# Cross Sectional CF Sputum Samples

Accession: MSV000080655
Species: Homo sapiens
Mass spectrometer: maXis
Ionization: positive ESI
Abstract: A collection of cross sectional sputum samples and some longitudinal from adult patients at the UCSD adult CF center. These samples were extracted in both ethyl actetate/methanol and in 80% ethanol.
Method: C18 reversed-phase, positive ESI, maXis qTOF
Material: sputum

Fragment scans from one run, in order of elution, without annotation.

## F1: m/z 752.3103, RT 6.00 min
140.0652 / 1069
147.0579 / 1332
174.1228 / 1003
204.9353 / 987
287.2277 / 1184
294.9368 / 1003
337.0996 / 2319
338.1060 / 1020
341.1284 / 1053
437.1919 / 10000
437.2846 / 1020
438.1942 / 2993
439.1947 / 2729
558.3610 / 1003

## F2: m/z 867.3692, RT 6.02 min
136.0758 / 465
227.1737 / 431
363.9695 / 444
437.1918 / 1024
437.3392 / 444
438.1836 / 693
453.1669 / 10000
453.2238 / 653
454.1710 / 3301
455.1733 / 1434
456.1779 / 539
457.1649 / 411
723.0457 / 431
755.1301 / 458

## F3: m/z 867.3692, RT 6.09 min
132.1209 / 338
248.1961 / 359
277.1533 / 332
313.7349 / 312
369.8028 / 332
430.1146 / 312
437.1918 / 919
452.3784 / 332
453.1655 / 10000
454.1670 / 2285
455.1710 / 2421
456.1676 / 852
457.2581 / 395
515.1552 / 307

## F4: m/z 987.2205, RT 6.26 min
201.1145 / 1027
213.1178 / 1119
219.1322 / 954
341.1581 / 1046
349.8229 / 1119
355.8272 / 1229
358.0732 / 1009
358.1726 / 10000
358.2576 / 1467
397.2173 / 1027
436.8029 / 1119
437.1958 / 1670
471.2607 / 1505
923.0372 / 1119

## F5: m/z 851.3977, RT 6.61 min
104.1078 / 1305
106.1153 / 1387
146.9906 / 1490
184.0724 / 2133
433.1960 / 1449
437.1879 / 10000
438.1967 / 3831
459.1180 / 1594
459.2488 / 2236
504.3433 / 1305
518.3210 / 2856
603.2932 / 1490
651.1545 / 1387
807.9915 / 1428

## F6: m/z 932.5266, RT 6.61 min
339.3013 / 721
356.2025 / 621
426.9913 / 671
459.2434 / 2002
459.9362 / 621
461.2553 / 1051
518.1423 / 651
518.3203 / 10000
518.4040 / 981
519.3284 / 2773
519.4379 / 651
623.2255 / 651
813.0233 / 641
814.2935 / 721

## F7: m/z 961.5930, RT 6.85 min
104.1044 / 876
184.0745 / 1965
420.2836 / 845
438.2940 / 3843
439.3079 / 939
463.2306 / 837
480.3121 / 1381
481.3089 / 829
482.2465 / 1144
522.3538 / 10000
523.3567 / 3418
524.2771 / 2084
524.3610 / 1144
544.3386 / 1223

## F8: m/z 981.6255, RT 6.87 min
104.1068 / 3103
184.0748 / 402
460.2841 / 649
482.2625 / 445
485.2683 / 1110
486.2682 / 964
492.2156 / 409
522.3522 / 1401
523.3643 / 1161
544.3356 / 10000
545.3366 / 3984
545.4355 / 467
546.2773 / 1649
547.3551 / 438

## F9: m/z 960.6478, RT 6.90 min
104.1055 / 535
184.0726 / 1990
357.0582 / 512
438.2960 / 663
485.2561 / 1017
504.3377 / 829
506.3405 / 618
517.7935 / 467
522.3539 / 10000
522.4318 / 603
523.3574 / 4048
524.3541 / 1470
544.3420 / 2299
545.3463 / 565

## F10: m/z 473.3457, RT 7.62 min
88.0761 / 9529
109.1033 / 7939
119.0852 / 9840
132.9837 / 8255
135.0018 / 10000
161.0167 / 8255
206.9210 / 7939
244.9901 / 7780
285.0690 / 9529
336.0660 / 9529
337.1091 / 9840
364.1741 / 7620
413.4093 / 7145
430.2877 / 8255

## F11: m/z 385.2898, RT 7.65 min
87.9791 / 1630
109.0635 / 1528
121.0959 / 1128
134.0197 / 1704
152.9277 / 1178
153.0531 / 1528
157.0234 / 1354
163.0741 / 2280
210.0526 / 1354
268.2538 / 1178
324.3197 / 2932
327.2543 / 1604
368.3935 / 1178
385.2914 / 10000

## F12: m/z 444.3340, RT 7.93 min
107.0470 / 8968
121.1090 / 7059
126.1060 / 6617
176.9992 / 6027
213.0423 / 5734
231.1368 / 6617
290.9764 / 5441
297.1843 / 10000
353.2593 / 5585
379.2784 / 7207
413.9188 / 7207
416.4180 / 8383
425.2387 / 7500
442.3629 / 8968

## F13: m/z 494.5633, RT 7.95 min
87.9810 / 1766
140.0607 / 1552
141.0694 / 1504
148.9323 / 1504
150.0918 / 1432
188.1059 / 1241
192.9584 / 1456
231.1792 / 1360
270.3123 / 1217
271.8637 / 1527
307.1431 / 1814
377.2101 / 1241
413.3084 / 1241
494.5649 / 10000

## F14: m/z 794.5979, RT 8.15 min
86.0985 / 1350
133.0869 / 1155
163.1325 / 1066
184.0717 / 10000
339.2891 / 1315
447.3482 / 1101
515.0919 / 1083
603.5300 / 1562
605.5405 / 2131
606.5510 / 1812
606.6323 / 1581
737.5064 / 1510
737.5146 / 1367
794.5945 / 1226

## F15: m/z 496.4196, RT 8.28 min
98.9842 / 1030
133.0872 / 1394
166.0557 / 917
167.0685 / 1545
225.0757 / 1080
233.0485 / 992
284.1789 / 942
318.6813 / 955
322.3456 / 9585
323.3472 / 3530
340.3588 / 2073
420.3216 / 1294
494.3622 / 1093
494.5651 / 10000

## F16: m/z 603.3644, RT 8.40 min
107.0533 / 399
172.9970 / 462
194.7882 / 387
247.1296 / 443
267.1288 / 555
293.2022 / 387
313.1755 / 10000
314.1802 / 2776
315.1869 / 618
331.1865 / 2869
332.1873 / 848
349.2007 / 393
418.9090 / 393
493.4695 / 424

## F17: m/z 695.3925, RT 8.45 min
133.0919 / 1648
168.1088 / 1187
184.0699 / 1736
226.9496 / 1033
241.1199 / 1165
263.2445 / 1208
283.1800 / 1362
286.3030 / 1033
320.1343 / 1384
338.1109 / 1230
339.0657 / 1099
349.2032 / 2527
509.3301 / 1143
695.3875 / 10000

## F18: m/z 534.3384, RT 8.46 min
167.9799 / 1422
176.1175 / 1783
222.1095 / 1807
242.2975 / 1566
258.2752 / 1470
278.1750 / 1398
282.2741 / 1422
284.1175 / 1398
297.1303 / 1422
366.1523 / 1831
422.2081 / 6387
479.2877 / 1422
518.4285 / 1566
534.3412 / 10000

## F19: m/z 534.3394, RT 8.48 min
119.0844 / 1009
120.0921 / 1138
193.0832 / 1193
198.0930 / 1284
205.0614 / 1027
217.1069 / 1119
230.1201 / 1009
239.1238 / 1138
295.1257 / 1119
422.2124 / 2808
425.2236 / 1174
446.2906 / 1174
468.2927 / 1027
534.3364 / 10000

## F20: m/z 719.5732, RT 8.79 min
108.0905 / 686
121.0984 / 861
162.0708 / 836
184.0729 / 10000
185.0758 / 1322
185.9950 / 760
194.9966 / 861
229.0868 / 923
240.8421 / 686
285.2410 / 885
311.8898 / 836
320.7890 / 935
411.1460 / 773
420.8852 / 723

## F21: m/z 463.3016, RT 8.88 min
109.1035 / 1032
111.1185 / 1313
123.0443 / 1069
133.0832 / 1426
136.9702 / 1088
165.9812 / 1088
181.0611 / 1050
181.8457 / 1050
351.1762 / 2852
352.1912 / 1876
353.1911 / 1501
421.2642 / 1069
446.8866 / 1088
463.2995 / 10000

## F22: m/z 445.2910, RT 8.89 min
104.0045 / 1556
105.0023 / 1005
107.0595 / 881
110.0691 / 978
124.9347 / 854
145.0618 / 868
195.0797 / 1033
242.1394 / 854
263.2248 / 909
277.1206 / 950
325.3552 / 978
333.1633 / 3416
334.1706 / 2438
445.2911 / 10000

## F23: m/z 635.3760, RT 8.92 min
233.0791 / 1703
251.0860 / 2537
291.0786 / 1553
301.2099 / 1553
403.2117 / 1820
461.2746 / 2388
463.2338 / 4524
464.2317 / 3789
523.2566 / 2688
575.3516 / 2554
576.3585 / 2137
632.4094 / 3140
633.4119 / 4575
635.3771 / 10000

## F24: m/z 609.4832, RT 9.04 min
184.0731 / 900
184.9011 / 807
194.1369 / 886
209.0084 / 820
232.1326 / 793
234.1086 / 781
305.1461 / 912
324.3019 / 979
327.2250 / 10000
327.2729 / 807
328.2264 / 1852
330.2357 / 847
435.3133 / 952
554.3707 / 1151

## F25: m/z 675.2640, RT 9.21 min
124.0852 / 827
134.9998 / 1173
160.0951 / 889
162.9932 / 852
184.0710 / 1987
371.7979 / 876
407.1426 / 5977
407.2265 / 1198
408.1461 / 889
409.1411 / 1407
599.2319 / 1938
600.2094 / 864
655.2925 / 852
675.2653 / 10000

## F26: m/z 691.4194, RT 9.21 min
183.9671 / 739
184.0721 / 3850
224.0091 / 799
225.8755 / 763
288.9528 / 823
316.8524 / 726
428.1758 / 775
438.2384 / 726
447.1726 / 714
463.2812 / 811
511.0225 / 751
557.3250 / 751
688.4931 / 1053
691.4161 / 10000

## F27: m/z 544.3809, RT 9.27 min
121.1553 / 840
151.0754 / 2209
175.0295 / 1085
180.0729 / 1279
185.0808 / 10000
197.0805 / 2727
198.0806 / 1409
207.0636 / 1525
225.0757 / 7676
226.0782 / 3062
281.1405 / 2170
322.2469 / 853
376.3918 / 3669
377.4619 / 840

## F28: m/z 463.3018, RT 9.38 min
109.0661 / 798
124.1383 / 854
133.0954 / 840
135.0090 / 742
157.0660 / 798
171.8511 / 994
184.8901 / 728
284.2981 / 966
325.2226 / 826
341.9854 / 966
351.1758 / 2703
352.1790 / 2142
388.7296 / 897
463.3011 / 10000

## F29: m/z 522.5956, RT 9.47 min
167.9922 / 1606
184.0718 / 1242
184.8883 / 1649
226.9458 / 1306
254.1663 / 1328
262.1030 / 1328
262.2224 / 1285
267.1542 / 1242
299.1476 / 2013
375.3395 / 1328
451.9258 / 1456
463.3056 / 1242
520.5762 / 2163
522.5939 / 10000

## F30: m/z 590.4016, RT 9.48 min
156.9887 / 1385
162.0553 / 1620
176.0723 / 2159
184.8785 / 1432
257.9043 / 1666
278.1601 / 1526
365.1958 / 1432
366.1500 / 1526
478.2783 / 2700
479.2596 / 2042
479.3086 / 1432
587.5524 / 4202
588.5487 / 4297
590.4022 / 10000

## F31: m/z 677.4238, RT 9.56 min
233.0763 / 530
280.0867 / 945
297.0998 / 936
354.1672 / 441
505.2741 / 1257
506.2849 / 668
561.3254 / 485
565.2954 / 1133
566.3026 / 609
617.4057 / 2218
618.4126 / 609
674.4528 / 643
675.4643 / 985
677.4230 / 10000

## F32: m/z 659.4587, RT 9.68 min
237.1146 / 1588
269.1482 / 1705
334.1295 / 1716
353.2058 / 2090
381.2698 / 1855
465.3400 / 1876
466.3388 / 1376
547.3340 / 3528
599.4377 / 3379
600.4465 / 3040
643.2917 / 3977
643.3387 / 1791
644.2957 / 3508
659.4588 / 10000

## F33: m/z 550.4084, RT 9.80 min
175.1090 / 2415
179.1069 / 2234
202.1230 / 6377
220.1310 / 3240
221.1135 / 1691
225.1208 / 2695
243.1273 / 2012
248.1247 / 10000
266.1370 / 4688
270.2744 / 2133
337.2519 / 2394
355.2527 / 2274
439.3158 / 1691
467.3754 / 2637

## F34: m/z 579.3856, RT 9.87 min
183.0894 / 1305
184.8879 / 1403
237.0993 / 1443
281.2432 / 1284
349.0288 / 1561
370.2553 / 1720
377.0762 / 1245
452.0291 / 1403
465.2424 / 2372
466.2401 / 1779
467.2544 / 1561
536.5743 / 1284
577.3708 / 1740
579.3839 / 10000

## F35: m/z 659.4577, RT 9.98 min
158.9625 / 1382
244.8378 / 1250
269.1437 / 1283
279.1592 / 1283
354.2069 / 1283
381.2696 / 1578
465.3280 / 1497
487.2962 / 1611
493.3896 / 1299
577.4525 / 2844
599.4330 / 4753
600.4417 / 3767
601.4549 / 1349
659.4664 / 10000

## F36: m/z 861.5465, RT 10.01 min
415.1736 / 10000
416.1733 / 3477
471.2336 / 7061
472.2385 / 2261
527.2962 / 7710
528.3027 / 2500
563.2216 / 2371
581.2399 / 3665
583.3634 / 1803
619.2860 / 2411
620.2983 / 1892
637.2941 / 2979
731.4094 / 2102
858.5292 / 1823

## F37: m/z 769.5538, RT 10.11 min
86.0949 / 2317
89.1015 / 1732
184.0731 / 10000
306.1666 / 1984
332.1475 / 2673
334.1617 / 5449
335.1688 / 3674
337.1234 / 2360
352.1733 / 6367
363.2456 / 1920
390.2253 / 1816
408.2312 / 7119
577.5247 / 2317
631.5561 / 1984

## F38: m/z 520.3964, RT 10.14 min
119.0831 / 2354
162.0567 / 2354
181.1211 / 2942
184.8897 / 3704
191.1066 / 3079
222.9389 / 2664
232.1293 / 3286
250.1424 / 10000
250.1993 / 2457
278.1346 / 3911
296.1473 / 6816
338.3478 / 2354
490.3474 / 2457
520.3967 / 9653

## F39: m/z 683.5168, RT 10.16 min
205.0889 / 2363
223.0969 / 1046
233.0818 / 1174
251.0907 / 5718
262.1420 / 1038
269.1003 / 10000
270.1060 / 1682
288.1221 / 1235
289.1201 / 1295
291.1474 / 1182
306.1313 / 1136
308.1471 / 6831
309.1551 / 1008
325.1628 / 3721

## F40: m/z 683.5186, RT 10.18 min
233.0761 / 2164
244.1285 / 2301
251.0899 / 5747
269.0995 / 9219
270.1092 / 1479
272.1293 / 1479
290.1418 / 1990
306.1270 / 1219
308.1483 / 10000
309.1508 / 2301
311.1106 / 1144
325.1646 / 1418
381.2227 / 1405
420.2734 / 1256

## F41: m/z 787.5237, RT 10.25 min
184.0727 / 10000
185.0761 / 1572
226.9433 / 1388
282.1499 / 1444
300.1662 / 1331
328.1549 / 1586
346.1644 / 2577
347.1686 / 1642
364.1752 / 1458
726.4888 / 1940
727.4962 / 2011
728.5273 / 1416
785.5931 / 1346
787.5139 / 8426

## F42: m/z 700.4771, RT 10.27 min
147.0195 / 969
184.0729 / 10000
184.1177 / 1309
216.9247 / 1021
256.1369 / 1152
288.9352 / 969
302.1387 / 1008
320.1465 / 1388
321.1502 / 1021
322.1489 / 1204
338.1552 / 1060
528.3300 / 995
640.4489 / 1230
700.4700 / 8481

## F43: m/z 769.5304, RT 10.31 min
113.1351 / 1525
164.0109 / 1504
184.0705 / 10000
226.9515 / 1605
233.1271 / 1565
303.2074 / 1423
345.2105 / 3721
388.2543 / 2622
389.2015 / 2114
390.2078 / 1605
421.2533 / 1788
437.7805 / 1382
709.4835 / 1870
769.5308 / 2256

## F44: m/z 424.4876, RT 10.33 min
90.9779 / 1432
133.0829 / 1193
148.0124 / 1113
189.1289 / 1153
195.1237 / 2068
202.9038 / 1451
216.9168 / 1432
222.9783 / 1133
230.9595 / 1252
254.1009 / 1213
307.9391 / 1133
379.2025 / 1272
388.3269 / 1351
424.4869 / 10000

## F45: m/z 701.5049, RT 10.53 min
111.0411 / 605
119.0823 / 1260
163.0820 / 635
164.9150 / 764
166.0991 / 1031
184.0735 / 10000
185.0699 / 714
185.0882 / 744
253.0748 / 655
264.1449 / 674
270.1393 / 615
338.2679 / 645
339.2869 / 605
701.5079 / 4919

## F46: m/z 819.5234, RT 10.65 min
164.0913 / 2074
191.0827 / 1451
227.9806 / 1613
283.1125 / 1567
284.1204 / 1498
304.0055 / 1567
307.1052 / 1451
340.1862 / 1451
374.1567 / 2120
380.1747 / 2074
756.5526 / 1567
816.5593 / 4932
817.5780 / 3779
819.5199 / 10000

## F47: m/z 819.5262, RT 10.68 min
124.0855 / 1686
184.0782 / 1549
219.1008 / 1846
283.1152 / 2871
284.1180 / 2391
306.1385 / 1754
323.1197 / 1981
443.8246 / 1549
465.2314 / 1572
756.5364 / 2415
759.5060 / 2346
816.5683 / 5674
817.5530 / 2323
819.5239 / 10000

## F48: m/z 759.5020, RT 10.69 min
176.0660 / 1874
184.0743 / 10000
203.1306 / 1547
226.9513 / 1874
243.0970 / 1438
279.1173 / 1438
300.1266 / 1525
320.0176 / 1591
323.1190 / 1743
366.9125 / 1482
413.9290 / 1547
416.3876 / 1677
756.5074 / 2070
759.5027 / 5576

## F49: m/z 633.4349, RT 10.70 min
90.9749 / 1483
134.0179 / 999
162.0558 / 1099
165.0200 / 999
191.8479 / 1027
197.0901 / 1099
218.0690 / 1056
224.0602 / 1198
242.8458 / 1241
409.1877 / 1641
521.3093 / 2881
522.3138 / 1669
578.4252 / 999
633.4344 / 10000

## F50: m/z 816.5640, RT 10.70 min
265.1092 / 3665
293.1768 / 2854
305.0959 / 3508
315.1550 / 2330
323.1109 / 8901
338.1589 / 2408
361.1561 / 2198
362.1602 / 3743
379.1745 / 2173
380.1721 / 2644
759.4982 / 2198
813.5612 / 3037
814.5572 / 3037
816.5557 / 10000

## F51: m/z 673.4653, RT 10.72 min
124.1494 / 1604
140.0751 / 1980
162.0483 / 1578
165.0453 / 1830
175.1084 / 1578
184.8932 / 1780
226.9478 / 1704
269.9600 / 1528
317.8721 / 1654
325.1977 / 1630
339.1827 / 1704
460.8840 / 1754
561.3435 / 3408
673.4661 / 10000

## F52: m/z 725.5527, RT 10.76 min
207.0979 / 1802
235.0943 / 2478
279.0845 / 8716
280.0828 / 2004
297.0953 / 10000
336.1466 / 3940
353.1556 / 6553
354.1602 / 1892
361.2671 / 3762
409.2202 / 2612
539.3694 / 1780
542.4926 / 2974
666.4855 / 2252
725.5538 / 1869

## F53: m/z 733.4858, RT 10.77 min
184.0751 / 845
207.1104 / 648
235.0945 / 824
237.0777 / 653
279.0846 / 2561
297.0955 / 1772
353.1610 / 928
561.3348 / 627
621.3636 / 648
673.4638 / 1244
674.4765 / 1415
730.5199 / 1016
731.5213 / 1089
733.4861 / 10000

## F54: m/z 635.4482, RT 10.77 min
128.0739 / 807
176.0356 / 934
218.9237 / 833
242.0684 / 960
249.1057 / 1178
332.8457 / 858
403.2445 / 1472
409.1771 / 947
521.3092 / 1729
522.3002 / 871
523.3198 / 2382
525.3311 / 934
633.4312 / 5200
635.4479 / 10000

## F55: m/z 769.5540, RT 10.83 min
100.0846 / 2354
120.9628 / 2145
130.0293 / 2214
184.0726 / 10000
226.9508 / 3633
228.0827 / 2145
256.8197 / 2145
289.9770 / 2145
338.1136 / 2145
453.3371 / 3010
553.4142 / 2214
666.5204 / 3494
710.5114 / 2561
723.1308 / 2527

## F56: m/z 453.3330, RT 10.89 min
80.9450 / 3057
90.9197 / 1024
138.1195 / 1024
187.0354 / 10000
188.0295 / 1040
188.0493 / 2048
189.0392 / 1024
213.1064 / 1072
224.0356 / 1056
226.2194 / 1024
226.2639 / 1024
227.1978 / 1056
347.1550 / 1024
453.3296 / 1248

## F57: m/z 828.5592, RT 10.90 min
184.0694 / 2120
288.1704 / 1741
294.7189 / 1674
295.1161 / 2747
295.1525 / 2009
302.1746 / 2634
334.1651 / 4241
335.1630 / 2166
352.1816 / 4084
356.1389 / 1942
449.2535 / 1630
553.4059 / 1608
768.5183 / 2590
828.5626 / 10000

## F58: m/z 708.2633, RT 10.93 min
162.0506 / 1240
184.0734 / 1455
185.0799 / 1818
216.9313 / 1273
333.0706 / 1670
353.1746 / 1273
647.4643 / 1388
648.4350 / 1818
667.2354 / 10000
668.2403 / 4497
669.2375 / 5869
670.2290 / 2942
685.2405 / 4116
687.2400 / 1190

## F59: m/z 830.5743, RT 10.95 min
204.1282 / 1963
295.1174 / 4727
297.1144 / 1514
306.1701 / 1780
334.1591 / 1930
350.1577 / 1215
352.1762 / 2479
362.9916 / 1348
479.3344 / 1248
647.4504 / 1514
768.5306 / 1498
769.5439 / 1448
828.5601 / 10000
830.5804 / 8271

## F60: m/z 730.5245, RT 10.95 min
237.0811 / 3792
239.0867 / 4929
251.0939 / 2605
257.0992 / 2908
279.0840 / 7583
289.1370 / 2559
294.1437 / 3489
297.0934 / 10000
298.1027 / 2559
353.1583 / 4395
466.2847 / 2581
673.4578 / 2837
674.4610 / 3303
730.5180 / 9673
